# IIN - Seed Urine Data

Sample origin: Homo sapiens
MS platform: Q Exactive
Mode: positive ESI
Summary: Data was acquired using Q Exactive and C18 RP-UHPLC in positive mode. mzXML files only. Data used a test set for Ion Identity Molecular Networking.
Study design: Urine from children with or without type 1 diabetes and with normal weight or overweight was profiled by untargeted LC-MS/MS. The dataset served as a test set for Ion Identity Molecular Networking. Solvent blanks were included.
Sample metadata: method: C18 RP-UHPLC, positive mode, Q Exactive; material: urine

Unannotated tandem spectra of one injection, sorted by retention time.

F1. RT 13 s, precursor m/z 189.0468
101.019 / 4.7, 118.046 / 7.4, 119.030 / 36.6, 120.031 / 2.1, 129.014 / 8.1, 136.057 / 2.8, 137.041 / 19.2, 147.025 / 100.0, 148.026 / 7.0, 161.052 / 20.1, 165.036 / 24.5, 179.062 / 10.9

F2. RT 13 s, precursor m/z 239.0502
84.960 / 2.6, 118.046 / 5.5, 119.030 / 3.5, 136.996 / 14.0, 143.041 / 7.2, 155.007 / 16.0, 161.052 / 100.0, 162.053 / 7.7, 179.018 / 51.8, 179.062 / 51.5, 180.019 / 4.3, 180.064 / 4.2, 197.029 / 64.7, 198.029 / 4.5

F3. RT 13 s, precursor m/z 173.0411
103.017 / 5.1, 119.030 / 8.1, 121.028 / 66.2, 128.019 / 5.7, 131.011 / 5.7, 137.998 / 5.8, 139.038 / 42.0, 147.003 / 8.8, 149.022 / 100.0, 150.006 / 16.7, 159.010 / 19.6, 160.008 / 4.7, 167.033 / 31.1, 168.014 / 11.3

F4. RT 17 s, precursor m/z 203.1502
60.081 / 11.4, 70.065 / 68.7, 71.061 / 21.6, 84.081 / 14.7, 85.028 / 76.4, 88.087 / 48.1, 100.076 / 76.6, 115.087 / 19.7, 116.071 / 79.6, 133.097 / 16.8, 142.948 / 13.3, 158.129 / 32.8, 172.108 / 30.9, 203.152 / 100.0

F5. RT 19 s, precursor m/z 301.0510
83.020 / 4.5, 114.066 / 9.8, 136.048 / 3.8, 142.947 / 3.5, 143.081 / 3.4, 161.052 / 9.1, 179.062 / 5.7, 180.985 / 3.6, 198.997 / 100.0, 199.998 / 6.1, 217.008 / 49.9, 218.009 / 3.3, 241.018 / 37.7, 259.025 / 4.8

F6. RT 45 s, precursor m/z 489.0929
86.096 / 4.9, 114.066 / 3.6, 185.129 / 3.4, 197.012 / 5.3, 208.028 / 12.4, 215.023 / 3.7, 226.039 / 88.7, 244.049 / 28.2, 252.018 / 45.1, 270.028 / 100.0, 341.083 / 3.6, 359.092 / 16.8, 429.060 / 41.3, 447.072 / 20.5

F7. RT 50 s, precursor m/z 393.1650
114.066 / 7.1, 121.028 / 5.9, 122.032 / 2.0, 144.081 / 3.3, 146.060 / 20.4, 149.023 / 3.2, 159.092 / 2.8, 188.070 / 100.0, 189.074 / 6.4, 205.097 / 27.0, 206.101 / 2.0

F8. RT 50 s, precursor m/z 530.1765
144.081 / 2.7, 146.060 / 20.5, 159.092 / 2.6, 188.071 / 100.0, 189.074 / 4.7, 205.097 / 26.7

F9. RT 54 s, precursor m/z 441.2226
94.065 / 2.0, 124.087 / 2.4, 146.060 / 15.8, 159.092 / 2.6, 188.070 / 100.0, 189.074 / 6.9, 204.044 / 4.8, 205.097 / 34.7, 206.101 / 2.1

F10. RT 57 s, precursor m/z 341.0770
98.986 / 47.2, 114.066 / 16.6, 116.997 / 57.1, 135.008 / 65.2, 153.018 / 8.2, 177.017 / 24.6, 177.030 / 9.0, 177.967 / 7.6, 206.985 / 7.6, 221.023 / 8.9, 239.034 / 100.0, 257.044 / 60.7, 281.044 / 9.8, 299.054 / 9.9

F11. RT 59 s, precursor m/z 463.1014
98.975 / 21.0, 116.986 / 35.5, 116.997 / 15.3, 134.996 / 33.1, 135.008 / 15.7, 149.060 / 79.7, 188.070 / 34.4, 191.070 / 25.8, 195.033 / 18.2, 209.081 / 100.0, 213.044 / 16.3, 237.044 / 13.3, 239.033 / 16.5, 257.045 / 19.4

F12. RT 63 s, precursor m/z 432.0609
116.997 / 3.3, 129.055 / 3.3, 206.012 / 22.7, 224.023 / 97.4, 230.024 / 19.4, 242.033 / 21.5, 248.034 / 50.6, 266.044 / 56.1, 287.983 / 14.7, 305.995 / 6.4, 311.995 / 15.4, 330.006 / 100.0, 331.008 / 5.0, 348.018 / 13.8

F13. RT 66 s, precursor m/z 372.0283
114.066 / 9.2, 180.066 / 14.2, 195.112 / 8.6, 196.028 / 6.1, 206.012 / 23.5, 223.038 / 5.6, 224.023 / 100.0, 230.023 / 21.8, 242.033 / 18.8, 248.034 / 36.0, 266.044 / 42.9, 287.983 / 12.5, 311.994 / 11.2, 330.007 / 35.5

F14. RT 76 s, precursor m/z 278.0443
56.965 / 9.5, 61.040 / 6.2, 85.028 / 4.8, 120.011 / 4.3, 185.107 / 7.4, 192.033 / 29.7, 210.044 / 100.0, 228.054 / 18.6, 231.113 / 16.6, 236.023 / 43.9, 245.028 / 5.9, 254.033 / 86.0, 255.037 / 6.0, 272.044 / 6.7

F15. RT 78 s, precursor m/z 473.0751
105.033 / 11.2, 118.065 / 49.2, 208.006 / 47.2, 225.031 / 16.4, 226.016 / 12.6, 250.027 / 11.4, 268.042 / 7.4, 310.041 / 5.6, 325.063 / 100.0, 326.066 / 7.8, 328.050 / 16.3, 341.057 / 5.7, 343.074 / 19.2, 413.043 / 5.6

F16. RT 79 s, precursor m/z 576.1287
192.033 / 30.0, 210.044 / 100.0, 211.047 / 3.6, 218.011 / 3.4, 228.054 / 18.4, 236.023 / 54.2, 254.033 / 91.4, 272.043 / 6.0, 327.101 / 30.7, 345.112 / 5.1, 353.081 / 6.7, 397.070 / 74.0, 398.074 / 6.6, 415.081 / 29.5

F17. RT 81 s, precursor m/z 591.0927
105.033 / 15.9, 118.065 / 31.4, 206.998 / 6.7, 208.005 / 14.5, 219.022 / 10.0, 225.008 / 7.4, 282.046 / 15.5, 310.039 / 28.5, 325.063 / 59.0, 328.050 / 100.0, 340.051 / 37.9, 341.057 / 12.1, 343.075 / 6.7, 412.036 / 13.2

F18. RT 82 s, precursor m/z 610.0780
70.065 / 27.3, 178.217 / 4.1, 192.033 / 21.6, 210.044 / 61.7, 228.055 / 9.5, 236.023 / 60.8, 254.033 / 89.4, 272.045 / 5.1, 327.101 / 17.3, 351.065 / 7.2, 353.081 / 5.8, 397.071 / 100.0, 415.082 / 33.3, 443.267 / 4.7

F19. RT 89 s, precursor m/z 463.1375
97.991 / 7.4, 116.002 / 14.9, 134.012 / 15.0, 188.038 / 6.4, 206.049 / 27.9, 217.039 / 6.8, 218.049 / 7.3, 224.059 / 7.4, 259.075 / 100.0, 260.057 / 13.6, 277.085 / 67.5, 321.075 / 12.4, 419.148 / 6.7, 463.138 / 19.4

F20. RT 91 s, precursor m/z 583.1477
157.990 / 11.5, 175.016 / 8.7, 208.005 / 13.8, 232.042 / 18.9, 234.021 / 100.0, 273.032 / 17.2, 274.039 / 48.1, 275.046 / 63.4, 293.058 / 73.3, 307.037 / 58.4, 319.037 / 28.4, 360.101 / 6.1, 361.083 / 13.1, 411.100 / 6.7

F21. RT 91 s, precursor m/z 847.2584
157.990 / 9.2, 175.016 / 7.2, 208.005 / 9.3, 232.042 / 17.0, 234.021 / 78.1, 273.031 / 14.0, 274.039 / 100.0, 275.046 / 72.8, 293.058 / 79.3, 307.037 / 53.4, 319.037 / 30.7, 360.100 / 8.4, 361.084 / 12.9, 583.146 / 7.4

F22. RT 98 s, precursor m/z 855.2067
206.049 / 8.9, 259.075 / 100.0, 260.056 / 6.9, 260.079 / 4.8, 265.038 / 5.7, 277.085 / 64.4, 283.048 / 5.0, 287.100 / 8.4, 321.076 / 17.7, 339.087 / 5.3, 363.007 / 4.9, 467.145 / 7.6, 511.135 / 14.1, 591.095 / 28.5

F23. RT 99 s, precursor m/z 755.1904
116.002 / 4.8, 142.018 / 4.4, 160.028 / 8.4, 192.033 / 6.7, 206.049 / 12.2, 259.075 / 100.0, 260.054 / 5.7, 260.083 / 5.5, 277.085 / 70.8, 321.075 / 12.1, 344.128 / 15.4, 479.196 / 4.4, 491.079 / 6.6, 567.176 / 13.1

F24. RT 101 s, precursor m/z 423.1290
116.002 / 7.3, 160.029 / 5.6, 192.033 / 3.3, 193.002 / 8.7, 206.049 / 11.8, 218.049 / 3.7, 224.060 / 3.4, 259.075 / 100.0, 274.039 / 28.7, 277.086 / 76.3, 319.107 / 6.0, 321.075 / 18.8, 339.086 / 6.2, 363.098 / 10.4

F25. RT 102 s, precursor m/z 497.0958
123.053 / 3.2, 130.050 / 3.3, 140.041 / 3.6, 232.985 / 7.0, 270.074 / 11.1, 287.100 / 100.0, 288.104 / 7.3, 309.081 / 17.9

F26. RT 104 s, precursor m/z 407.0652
98.986 / 8.3, 116.997 / 9.3, 181.017 / 23.7, 199.028 / 51.7, 223.039 / 12.7, 241.049 / 25.2, 244.979 / 23.1, 262.989 / 78.4, 281.001 / 11.8, 287.000 / 22.7, 305.011 / 100.0, 306.013 / 8.1, 323.022 / 44.2, 347.032 / 10.2

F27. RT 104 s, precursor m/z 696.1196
116.002 / 5.2, 206.049 / 18.1, 259.075 / 100.0, 260.056 / 5.8, 262.989 / 4.8, 277.085 / 62.1, 287.099 / 59.9, 305.011 / 18.1, 319.036 / 4.3, 321.076 / 45.9, 339.086 / 16.5, 491.079 / 45.7, 509.091 / 5.3, 643.392 / 3.8

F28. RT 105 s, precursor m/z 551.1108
116.002 / 5.1, 206.049 / 12.9, 259.075 / 49.6, 260.059 / 7.4, 262.989 / 12.0, 270.074 / 6.6, 277.085 / 36.7, 287.000 / 5.5, 287.099 / 100.0, 305.010 / 24.4, 321.075 / 22.3, 323.021 / 9.2, 339.085 / 10.1, 491.081 / 9.9

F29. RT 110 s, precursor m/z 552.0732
61.040 / 12.4, 86.097 / 10.5, 181.017 / 4.2, 199.028 / 18.1, 223.039 / 7.9, 241.049 / 16.2, 244.979 / 9.8, 259.076 / 9.6, 262.989 / 36.9, 281.000 / 8.7, 286.999 / 20.3, 305.011 / 100.0, 323.022 / 43.9, 347.032 / 8.5

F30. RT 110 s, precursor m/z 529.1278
97.991 / 11.2, 116.002 / 19.3, 134.012 / 19.3, 214.075 / 11.8, 237.091 / 51.9, 255.101 / 100.0, 256.085 / 11.5, 265.116 / 29.7, 273.112 / 21.9, 287.099 / 24.5, 289.038 / 11.1, 299.090 / 47.9, 317.102 / 15.9, 469.094 / 13.7

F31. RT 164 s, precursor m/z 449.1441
98.975 / 13.2, 113.060 / 7.0, 116.986 / 8.6, 190.985 / 18.2, 213.080 / 73.8, 231.090 / 66.8, 232.993 / 8.9, 249.102 / 7.0, 255.090 / 100.0, 273.100 / 30.0, 273.166 / 7.3, 329.090 / 25.1, 347.100 / 6.6, 389.111 / 22.2

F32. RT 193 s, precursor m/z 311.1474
81.070 / 18.7, 85.028 / 18.8, 93.070 / 31.2, 105.070 / 16.3, 107.086 / 32.6, 123.080 / 14.0, 135.117 / 38.1, 147.117 / 13.3, 163.112 / 13.0, 247.132 / 19.1, 265.143 / 25.9, 275.127 / 13.8, 293.139 / 20.3, 311.146 / 100.0

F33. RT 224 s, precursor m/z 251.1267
81.070 / 12.8, 85.028 / 28.6, 91.054 / 13.1, 105.070 / 12.5, 131.085 / 14.1, 145.101 / 19.9, 149.060 / 27.3, 169.101 / 12.5, 173.096 / 12.8, 187.112 / 19.9, 191.106 / 19.2, 215.107 / 13.7, 233.117 / 16.6, 251.125 / 100.0

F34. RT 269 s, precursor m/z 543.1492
114.066 / 5.0, 255.126 / 4.3, 263.094 / 9.7, 281.105 / 100.0, 282.109 / 6.4, 299.116 / 50.2, 300.119 / 3.0, 323.127 / 19.8, 325.095 / 10.7, 341.139 / 4.9, 343.106 / 18.9, 367.112 / 17.6, 385.126 / 8.0, 423.096 / 3.3

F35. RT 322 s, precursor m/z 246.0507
84.960 / 24.4, 98.987 / 8.7, 101.986 / 5.5, 102.970 / 5.6, 116.997 / 9.5, 119.997 / 2.4, 120.981 / 2.4, 135.008 / 9.5, 144.992 / 32.2, 163.003 / 100.0, 177.030 / 2.3, 181.013 / 14.2, 186.018 / 4.6, 205.024 / 5.4

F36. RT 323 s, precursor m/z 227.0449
84.960 / 40.1, 86.096 / 3.8, 98.986 / 10.2, 101.986 / 6.5, 102.970 / 10.1, 114.066 / 8.1, 116.997 / 15.0, 119.997 / 4.1, 120.981 / 5.0, 135.007 / 13.3, 144.992 / 26.0, 162.007 / 4.0, 163.003 / 100.0, 181.013 / 13.2

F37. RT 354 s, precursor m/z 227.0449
84.960 / 40.5, 98.986 / 13.4, 101.986 / 6.5, 102.970 / 10.8, 114.066 / 8.4, 116.997 / 15.0, 117.980 / 5.8, 119.997 / 5.0, 135.008 / 16.8, 144.992 / 27.8, 161.970 / 6.5, 163.003 / 100.0, 181.013 / 13.8, 186.018 / 5.6

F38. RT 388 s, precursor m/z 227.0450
84.960 / 38.7, 98.987 / 9.9, 101.986 / 4.9, 102.970 / 9.9, 114.066 / 4.8, 114.956 / 5.1, 116.997 / 13.9, 117.980 / 10.5, 119.975 / 4.8, 135.008 / 13.8, 144.992 / 26.2, 161.969 / 11.5, 163.003 / 100.0, 181.013 / 12.5

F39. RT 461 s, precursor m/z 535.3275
57.070 / 6.9, 86.961 / 7.5, 154.135 / 6.3, 189.126 / 7.4, 251.047 / 36.6, 307.109 / 61.8, 308.111 / 7.7, 363.171 / 100.0, 412.833 / 8.0, 419.234 / 37.7, 419.288 / 7.5, 428.284 / 6.6, 486.584 / 7.8, 515.386 / 6.8

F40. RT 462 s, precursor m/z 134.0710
79.009 / 6.6, 89.002 / 22.7, 90.001 / 100.0, 91.000 / 36.1, 98.007 / 15.5, 99.006 / 81.4, 100.006 / 26.2, 101.011 / 10.0, 113.017 / 6.3, 117.960 / 8.8, 119.957 / 29.3, 120.965 / 6.5, 121.957 / 7.2, 134.071 / 16.4

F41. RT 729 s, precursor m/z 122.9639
56.965 / 34.2, 61.040 / 2.3, 70.013 / 14.3, 79.018 / 100.0, 88.023 / 52.6

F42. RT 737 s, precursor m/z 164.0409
61.040 / 10.2, 84.960 / 45.0, 102.970 / 11.4, 113.964 / 13.8, 116.997 / 9.8, 118.967 / 11.0, 119.975 / 11.5, 131.974 / 8.6, 135.008 / 15.6, 139.029 / 7.9, 139.982 / 14.4, 140.972 / 7.0, 141.025 / 100.0, 164.041 / 35.9
